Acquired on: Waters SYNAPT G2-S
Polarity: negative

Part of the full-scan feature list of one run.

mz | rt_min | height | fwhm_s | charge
144.9452 | 1.90 | 4.2e2 | 7 | -
472.8252 | 1.90 | 3.8e2 | 7 | -
510.7756 | 1.90 | 3.0e2 | 5 | -
304.9211 | 1.90 | 2.7e2 | 10 | -
424.9209 | 1.90 | 2.5e2 | 3 | -
339.8806 | 1.90 | 2.3e2 | 4 | -
532.7616 | 1.90 | 2.1e2 | 5 | -
476.8104 | 1.90 | 1.7e2 | 6 | -
180.9217 | 1.91 | 3.9e2 | 4 | -
238.8707 | 1.91 | 2.9e2 | 14 | -
494.8112 | 1.91 | 2.6e2 | 5 | -
118.9423 | 1.91 | 2.3e2 | 12 | -
358.8726 | 1.91 | 2.3e2 | 10 | -
171.9099 | 1.93 | 3.3e2 | 14 | -
304.8337 | 1.93 | 2.4e2 | 13 | -
242.8731 | 1.93 | 2.4e2 | 8 | -
566.0517 | 1.93 | 2.3e2 | 6 | -
129.9761 | 1.93 | 2.3e2 | 4 | -
348.8467 | 1.93 | 1.9e2 | 6 | -
350.8893 | 1.94 | 4.3e2 | 5 | -
388.8489 | 1.94 | 3.1e2 | 7 | -
398.8692 | 1.94 | 2.8e2 | 11 | -
394.8938 | 1.94 | 2.7e2 | 5 | -
246.8869 | 1.94 | 1.6e2 | 6 | -
166.9099 | 1.95 | 6.3e2 | 2 | -
130.9699 | 1.95 | 3.4e2 | 6 | -
234.8732 | 1.95 | 2.4e2 | 10 | -
222.8755 | 1.95 | 2.0e2 | 5 | -
462.8768 | 1.96 | 3.6e2 | 4 | -
324.8649 | 1.96 | 3.6e2 | 7 | -
370.8739 | 1.96 | 1.4e2 | 4 | -
382.8264 | 1.97 | 4.7e2 | 5 | -
196.8929 | 1.97 | 4.3e2 | 4 | -
152.9173 | 1.97 | 2.7e2 | 14 | -
136.8628 | 1.97 | 2.1e2 | 5 | -
88.9880 | 1.97 | 6.2e2 | 12 | -
111.0087 | 1.97 | 2.8e2 | 7 | -
154.9476 | 1.97 | 2.7e2 | 9 | -
208.9376 | 1.97 | 2.6e2 | 13 | -
220.9400 | 1.98 | 6.4e2 | 5 | -
